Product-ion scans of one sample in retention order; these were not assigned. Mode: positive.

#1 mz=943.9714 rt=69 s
(296.343,0.39) (361.033,1.00) (414.430,0.25) (460.970,0.54) (557.773,0.55) (667.479,0.33) (744.707,0.31) (761.904,0.54) (772.616,0.41) (789.632,0.45) (796.016,0.27) (796.193,0.25) (796.315,0.11) (796.709,0.15) (797.584,0.30) (891.716,0.44)

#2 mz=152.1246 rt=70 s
(115.005,0.13) (117.089,0.95) (125.004,0.10) (131.054,0.11) (134.997,0.09) (135.064,0.14) (135.100,1.00) (135.127,0.15) (136.101,0.15) (152.125,0.11)

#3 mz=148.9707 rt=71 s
(96.032,0.49) (105.037,1.00) (114.028,0.50) (126.057,0.40) (130.983,0.37) (133.013,0.27)

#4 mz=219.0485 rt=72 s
(133.016,0.20) (144.918,0.06) (151.026,0.19) (154.080,0.23) (157.014,0.16) (167.025,0.20) (171.034,0.26) (185.088,0.22) (186.919,0.08) (189.040,0.12) (190.101,0.14) (191.062,0.34) (200.089,0.11) (209.069,0.99) (217.107,0.25) (219.053,1.00)

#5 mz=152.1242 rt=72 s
(89.061,0.18) (96.035,0.04) (97.010,0.16) (99.081,0.14) (115.018,0.12) (117.090,0.20) (118.093,0.08) (125.006,0.15) (126.053,0.12) (135.105,1.00) (136.105,0.30) (146.997,0.13)

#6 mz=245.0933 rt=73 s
(199.183,0.48) (201.074,0.48) (223.953,1.00)

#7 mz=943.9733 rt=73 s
(343.125,0.62) (572.794,0.72) (670.723,0.63) (704.953,0.48) (751.770,0.38) (764.677,0.68) (818.331,1.00) (832.928,0.61) (846.634,0.37) (851.687,0.10) (882.029,0.50) (940.674,0.30)

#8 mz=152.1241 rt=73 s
(89.063,0.08) (106.994,0.18) (117.091,0.42) (133.017,0.20) (135.100,1.00) (141.062,0.22)

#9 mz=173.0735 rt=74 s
(127.051,0.24) (154.059,0.59) (154.077,1.00) (162.154,0.14)

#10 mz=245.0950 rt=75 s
(173.115,0.09) (203.077,0.10) (203.121,0.12) (225.964,0.13) (228.132,0.15) (243.292,0.11) (245.097,1.00)

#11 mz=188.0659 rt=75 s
(97.063,0.13) (129.050,0.24) (143.998,0.24) (146.059,1.00) (163.962,0.15) (170.059,0.37) (170.968,0.23)

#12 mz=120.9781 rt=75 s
(84.961,1.00) (103.034,0.13) (104.026,0.27) (120.982,0.19)

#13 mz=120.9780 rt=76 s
(79.014,0.15) (84.959,0.72) (85.055,0.02) (100.027,0.21) (102.969,1.00) (109.058,0.19) (120.980,0.43)

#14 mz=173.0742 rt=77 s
(96.996,0.09) (106.964,0.10) (128.018,0.16) (130.040,0.10) (146.036,0.11) (163.964,0.12) (173.078,1.00)

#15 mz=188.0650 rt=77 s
(102.968,0.33) (118.065,0.60) (134.942,0.25) (145.096,0.21) (146.058,1.00) (170.984,0.45) (183.979,0.35)

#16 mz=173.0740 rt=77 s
(105.037,1.00) (134.942,0.66) (150.016,0.70) (156.968,0.74) (167.953,0.81)

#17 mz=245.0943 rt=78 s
(157.088,1.00) (191.055,0.59) (199.009,0.41) (204.776,0.20) (205.916,1.00)

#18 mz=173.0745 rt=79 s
(109.100,0.53) (133.974,0.50) (139.033,0.66) (141.047,0.63) (142.980,0.47) (150.020,0.51) (152.060,0.70) (154.064,1.00) (156.961,0.35) (161.067,0.64)

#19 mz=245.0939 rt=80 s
(113.097,0.10) (165.033,0.12) (200.920,0.10) (222.251,0.04) (245.096,1.00)

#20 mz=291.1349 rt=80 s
(132.086,0.07) (157.044,0.07) (157.083,1.00) (157.114,0.07) (157.861,0.02) (158.091,0.09) (187.054,0.03) (202.074,0.04) (207.055,0.05) (217.077,0.05) (237.961,0.07) (254.984,0.06) (272.201,0.03)

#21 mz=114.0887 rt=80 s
(96.082,0.11) (114.090,1.00)

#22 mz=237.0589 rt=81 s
(133.084,0.04) (151.026,0.04) (169.042,0.06) (177.112,0.03) (189.039,0.05) (191.058,0.20) (192.146,0.06) (207.049,0.02) (209.070,0.30) (218.913,0.04) (219.053,0.61) (220.056,0.08) (220.232,0.01) (221.256,0.02) (225.063,0.05) (237.062,1.00)

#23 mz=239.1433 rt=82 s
(89.059,0.93) (133.084,1.00) (150.011,0.25) (175.095,0.24) (177.110,0.33) (178.116,0.38) (195.121,0.29) (209.067,0.08) (220.055,0.23) (223.035,0.36) (223.115,0.48)

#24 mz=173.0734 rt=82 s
(106.962,0.27) (114.103,0.13) (133.979,0.31) (134.056,0.15) (138.945,0.06) (146.973,0.16) (154.056,0.22) (154.069,0.21) (164.053,0.16) (171.058,0.13) (173.076,1.00)

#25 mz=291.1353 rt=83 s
(140.984,0.04) (157.082,1.00) (157.108,0.05) (158.086,0.08) (160.108,0.02) (234.996,0.07) (249.082,0.08) (251.100,0.07) (256.905,0.05) (266.898,0.08) (268.977,0.03) (289.118,0.07) (289.306,0.03)

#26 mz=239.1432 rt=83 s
(89.061,0.51) (115.009,0.13) (133.084,1.00) (134.089,0.11) (142.924,0.12) (143.109,0.16) (151.024,0.06) (151.094,0.17) (151.129,0.09) (177.108,0.27) (191.029,0.09) (195.122,0.21) (196.139,0.07) (202.910,0.02) (213.064,0.08) (220.055,0.09) (220.112,0.12) (221.037,0.06) (221.934,0.09) (222.868,0.09) (233.187,0.03)

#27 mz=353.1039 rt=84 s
(103.073,0.12) (157.086,0.18) (171.036,0.14) (173.043,0.12) (191.059,0.21) (199.110,0.12) (207.055,0.09) (209.065,0.11) (219.052,0.36) (237.063,1.00) (238.064,0.22) (238.768,0.02) (239.755,0.04) (254.887,0.06) (258.959,0.06) (263.074,0.04) (281.087,0.19) (289.095,0.11) (290.096,0.08) (290.885,0.12) (305.027,0.11) (307.105,0.94) (307.142,0.11) (308.106,0.35) (309.224,0.12) (317.880,0.24) (325.110,0.06) (325.154,0.17) (334.214,0.14) (335.020,0.13) (343.392,0.18) (347.207,0.14)

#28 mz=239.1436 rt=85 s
(89.059,0.46) (133.085,1.00) (134.091,0.11) (134.115,0.08) (151.100,0.19) (173.925,0.14) (177.112,0.15) (181.082,0.04) (190.036,0.06) (195.121,0.15) (203.055,0.10) (206.963,0.12) (208.057,0.07) (209.065,0.12) (211.089,0.03) (220.059,0.02) (223.113,0.08)

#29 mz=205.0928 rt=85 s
(114.053,0.07) (132.080,0.05) (132.827,0.03) (146.059,0.12) (146.081,0.08) (159.089,0.06) (170.062,0.08) (188.069,1.00) (189.072,0.36) (190.116,0.05) (192.130,0.04) (200.988,0.07) (205.092,0.30)

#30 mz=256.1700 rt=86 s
(89.060,0.04) (107.069,0.01) (133.084,0.18) (134.089,0.01) (151.091,0.01) (154.054,0.02) (177.112,0.03) (195.177,0.02) (207.043,0.02) (231.933,0.03) (236.948,0.04) (236.974,0.02) (239.148,1.00) (240.149,0.12) (241.147,0.02) (241.995,0.01) (242.966,0.01)

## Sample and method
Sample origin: Homo sapiens
Instrument: maXis
Method: C18 reverse phase, ESI positive, maXis
Clinical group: healthy
Material: facial skin swab
Extract: ethanol-water 1:1
Title: Shiseido skin samples
